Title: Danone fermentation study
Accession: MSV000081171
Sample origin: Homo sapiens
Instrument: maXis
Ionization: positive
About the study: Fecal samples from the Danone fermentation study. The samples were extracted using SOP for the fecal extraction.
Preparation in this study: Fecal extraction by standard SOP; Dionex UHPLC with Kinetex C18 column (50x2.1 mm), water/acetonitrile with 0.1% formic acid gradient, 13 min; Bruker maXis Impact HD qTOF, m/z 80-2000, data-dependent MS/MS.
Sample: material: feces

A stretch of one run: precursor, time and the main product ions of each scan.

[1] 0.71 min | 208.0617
| m/z | rel. int. |
|---|---|
| 111.020 | 12 |
| 123.049 | 10 |
| 140.986 | 8 |
| 144.045 | 8 |
| 146.061 | 33 |
| 148.093 | 8 |
| 162.056 | 100 |
| 163.059 | 12 |
| 165.113 | 8 |
| 177.113 | 9 |
| 190.047 | 20 |
| 191.052 | 14 |
| 196.067 | 9 |
| 206.051 | 9 |

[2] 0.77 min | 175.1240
| m/z | rel. int. |
|---|---|
| 105.035 | 8 |
| 115.076 | 6 |
| 130.073 | 15 |
| 136.931 | 6 |
| 138.095 | 8 |
| 139.073 | 6 |
| 147.092 | 5 |
| 148.106 | 9 |
| 152.048 | 6 |
| 156.118 | 14 |
| 159.096 | 7 |
| 162.020 | 9 |
| 165.051 | 10 |
| 175.124 | 100 |

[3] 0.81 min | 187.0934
| m/z | rel. int. |
|---|---|
| 87.104 | 13 |
| 99.080 | 15 |
| 111.079 | 9 |
| 127.073 | 11 |
| 140.035 | 9 |
| 141.093 | 18 |
| 145.116 | 13 |
| 148.055 | 10 |
| 151.081 | 10 |
| 153.029 | 22 |
| 165.042 | 12 |
| 169.088 | 21 |
| 174.994 | 10 |
| 187.092 | 100 |

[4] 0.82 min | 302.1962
| m/z | rel. int. |
|---|---|
| 102.092 | 36 |
| 116.071 | 6 |
| 123.116 | 10 |
| 128.108 | 7 |
| 137.059 | 5 |
| 144.047 | 5 |
| 154.944 | 4 |
| 205.052 | 4 |
| 207.028 | 4 |
| 228.061 | 4 |
| 258.135 | 7 |
| 287.037 | 4 |
| 290.993 | 4 |
| 302.198 | 100 |

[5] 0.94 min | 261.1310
| m/z | rel. int. |
|---|---|
| 125.092 | 3 |
| 130.086 | 3 |
| 137.030 | 3 |
| 143.104 | 5 |
| 163.038 | 3 |
| 171.084 | 6 |
| 180.090 | 20 |
| 182.089 | 2 |
| 183.080 | 2 |
| 189.024 | 3 |
| 199.045 | 3 |
| 205.991 | 3 |
| 231.985 | 3 |
| 261.130 | 100 |

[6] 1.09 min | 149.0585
| m/z | rel. int. |
|---|---|
| 84.960 | 2 |
| 85.877 | 3 |
| 105.034 | 17 |
| 135.018 | 4 |
| 146.031 | 2 |
| 149.059 | 100 |

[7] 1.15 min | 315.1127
| m/z | rel. int. |
|---|---|
| 105.034 | 13 |
| 149.060 | 100 |
| 150.063 | 11 |

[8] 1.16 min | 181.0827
| m/z | rel. int. |
|---|---|
| 83.052 | 3 |
| 123.046 | 16 |
| 137.057 | 15 |
| 139.010 | 3 |
| 139.964 | 5 |
| 150.024 | 3 |
| 151.125 | 3 |
| 159.968 | 12 |
| 163.082 | 3 |
| 163.101 | 3 |
| 165.054 | 34 |
| 168.036 | 6 |
| 175.984 | 3 |
| 181.081 | 100 |

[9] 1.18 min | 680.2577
| m/z | rel. int. |
|---|---|
| 313.035 | 4 |
| 337.101 | 52 |
| 338.103 | 11 |
| 339.102 | 5 |
| 363.227 | 5 |
| 365.137 | 100 |
| 366.142 | 15 |
| 430.480 | 4 |

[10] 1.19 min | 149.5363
| m/z | rel. int. |
|---|---|
| 88.086 | 19 |
| 105.033 | 100 |
| 106.038 | 45 |
| 121.060 | 14 |
| 126.040 | 11 |
| 126.967 | 11 |
| 129.026 | 20 |
| 134.098 | 16 |
| 138.028 | 16 |
| 147.033 | 13 |

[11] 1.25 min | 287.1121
| m/z | rel. int. |
|---|---|
| 86.100 | 59 |
| 113.060 | 41 |
| 163.093 | 50 |
| 167.036 | 46 |
| 175.143 | 50 |
| 183.028 | 100 |
| 183.071 | 45 |
| 184.070 | 63 |
| 185.049 | 66 |
| 193.098 | 43 |
| 224.084 | 66 |
| 263.026 | 48 |
| 277.062 | 46 |
| 285.185 | 48 |

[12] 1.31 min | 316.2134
| m/z | rel. int. |
|---|---|
| 105.033 | 13 |
| 149.059 | 100 |
| 150.063 | 8 |
| 316.212 | 13 |

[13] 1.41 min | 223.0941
| m/z | rel. int. |
|---|---|
| 105.020 | 5 |
| 119.086 | 5 |
| 120.079 | 5 |
| 127.955 | 9 |
| 139.004 | 7 |
| 159.967 | 5 |
| 161.065 | 10 |
| 176.067 | 7 |
| 179.067 | 8 |
| 202.089 | 6 |
| 211.045 | 7 |
| 215.012 | 7 |
| 219.074 | 7 |
| 223.096 | 100 |

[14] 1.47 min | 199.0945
| m/z | rel. int. |
|---|---|
| 105.038 | 7 |
| 107.044 | 4 |
| 115.052 | 5 |
| 125.962 | 5 |
| 153.092 | 12 |
| 155.103 | 6 |
| 157.998 | 5 |
| 158.967 | 7 |
| 169.967 | 6 |
| 175.093 | 7 |
| 178.996 | 6 |
| 181.082 | 11 |
| 183.095 | 7 |
| 199.094 | 100 |

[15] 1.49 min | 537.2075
| m/z | rel. int. |
|---|---|
| 225.109 | 14 |
| 337.104 | 100 |
| 338.110 | 19 |

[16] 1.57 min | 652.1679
| m/z | rel. int. |
|---|---|
| 139.037 | 5 |
| 230.044 | 12 |
| 337.105 | 100 |
| 338.111 | 25 |

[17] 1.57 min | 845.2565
| m/z | rel. int. |
|---|---|
| 123.043 | 11 |
| 133.062 | 10 |
| 139.040 | 38 |
| 141.044 | 6 |
| 165.053 | 10 |
| 207.061 | 6 |
| 251.841 | 7 |
| 291.087 | 100 |
| 292.088 | 7 |
| 423.128 | 10 |
| 424.133 | 9 |
| 594.830 | 6 |
| 808.000 | 7 |
| 845.263 | 6 |

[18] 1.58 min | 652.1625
| m/z | rel. int. |
|---|---|
| 230.042 | 13 |
| 337.103 | 100 |
| 338.109 | 26 |

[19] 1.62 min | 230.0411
| m/z | rel. int. |
|---|---|
| 107.087 | 8 |
| 116.003 | 9 |
| 149.059 | 18 |
| 169.087 | 11 |
| 177.006 | 9 |
| 179.028 | 10 |
| 185.072 | 9 |
| 190.001 | 7 |
| 205.973 | 14 |
| 208.994 | 8 |
| 213.126 | 9 |
| 216.984 | 9 |
| 226.964 | 8 |
| 230.040 | 100 |

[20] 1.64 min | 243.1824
| m/z | rel. int. |
|---|---|
| 82.066 | 7 |
| 102.092 | 38 |
| 123.119 | 13 |
| 144.061 | 8 |
| 152.965 | 11 |
| 169.055 | 8 |
| 175.003 | 7 |
| 181.049 | 9 |
| 184.170 | 8 |
| 197.020 | 9 |
| 209.079 | 13 |
| 210.129 | 11 |
| 223.100 | 9 |
| 243.180 | 100 |

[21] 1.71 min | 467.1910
| m/z | rel. int. |
|---|---|
| 86.099 | 11 |
| 173.028 | 10 |
| 192.108 | 11 |
| 197.009 | 9 |
| 212.865 | 15 |
| 243.021 | 10 |
| 265.111 | 9 |
| 297.161 | 9 |
| 309.148 | 9 |
| 313.960 | 10 |
| 326.994 | 10 |
| 372.856 | 9 |
| 465.206 | 11 |
| 467.187 | 100 |

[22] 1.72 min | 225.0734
| m/z | rel. int. |
|---|---|
| 96.083 | 9 |
| 105.034 | 16 |
| 121.027 | 8 |
| 136.930 | 15 |
| 138.032 | 8 |
| 139.034 | 13 |
| 159.970 | 18 |
| 172.037 | 9 |
| 180.106 | 12 |
| 203.932 | 9 |
| 204.086 | 10 |
| 209.046 | 11 |
| 209.132 | 9 |
| 225.071 | 100 |

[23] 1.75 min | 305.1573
| m/z | rel. int. |
|---|---|
| 86.059 | 1 |
| 86.098 | 2 |
| 137.059 | 12 |
| 181.022 | 1 |
| 190.004 | 1 |
| 220.044 | 1 |
| 228.207 | 1 |
| 231.064 | 2 |
| 241.070 | 1 |
| 257.183 | 1 |
| 263.103 | 1 |
| 275.246 | 1 |
| 303.092 | 1 |
| 305.157 | 100 |

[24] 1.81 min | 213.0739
| m/z | rel. int. |
|---|---|
| 84.961 | 13 |
| 140.050 | 13 |
| 149.060 | 12 |
| 150.065 | 29 |
| 154.061 | 13 |
| 155.069 | 28 |
| 167.071 | 10 |
| 168.079 | 17 |
| 189.046 | 11 |
| 190.951 | 11 |
| 195.099 | 26 |
| 197.021 | 12 |
| 210.034 | 10 |
| 213.076 | 100 |

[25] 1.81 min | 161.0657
| m/z | rel. int. |
|---|---|
| 79.949 | 7 |
| 105.035 | 7 |
| 107.049 | 6 |
| 116.032 | 6 |
| 117.978 | 9 |
| 126.041 | 8 |
| 131.072 | 6 |
| 132.979 | 5 |
| 139.057 | 11 |
| 141.957 | 6 |
| 143.067 | 7 |
| 145.015 | 6 |
| 148.059 | 6 |
| 161.066 | 100 |

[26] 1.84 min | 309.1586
| m/z | rel. int. |
|---|---|
| 105.032 | 11 |
| 129.027 | 23 |
| 173.051 | 12 |
| 181.048 | 26 |
| 210.044 | 14 |
| 225.078 | 51 |
| 226.077 | 14 |
| 231.063 | 10 |
| 241.992 | 13 |
| 275.087 | 37 |
| 276.091 | 11 |
| 307.158 | 23 |
| 307.187 | 15 |
| 309.160 | 100 |

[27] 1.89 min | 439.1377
| m/z | rel. int. |
|---|---|
| 231.062 | 100 |
| 232.066 | 16 |
| 233.076 | 10 |

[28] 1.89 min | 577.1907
| m/z | rel. int. |
|---|---|
| 231.063 | 7 |
| 233.081 | 5 |
| 234.081 | 4 |
| 337.106 | 13 |
| 365.135 | 12 |
| 367.131 | 5 |
| 369.117 | 100 |
| 370.077 | 4 |
| 370.123 | 17 |

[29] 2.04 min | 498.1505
| m/z | rel. int. |
|---|---|
| 125.060 | 6 |
| 133.048 | 8 |
| 153.056 | 10 |
| 170.056 | 5 |
| 185.081 | 100 |
| 186.081 | 7 |
| 209.084 | 11 |
| 227.095 | 10 |
| 268.070 | 7 |
| 281.102 | 6 |
| 317.122 | 14 |
| 338.106 | 4 |
| 347.132 | 8 |
| 498.151 | 65 |

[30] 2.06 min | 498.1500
| m/z | rel. int. |
|---|---|
| 115.041 | 10 |
| 133.048 | 9 |
| 153.053 | 15 |
| 154.063 | 5 |
| 185.081 | 100 |
| 186.082 | 10 |
| 197.081 | 11 |
| 198.085 | 5 |
| 209.079 | 10 |
| 227.091 | 15 |
| 299.116 | 5 |
| 311.111 | 5 |
| 317.123 | 16 |
| 498.151 | 73 |
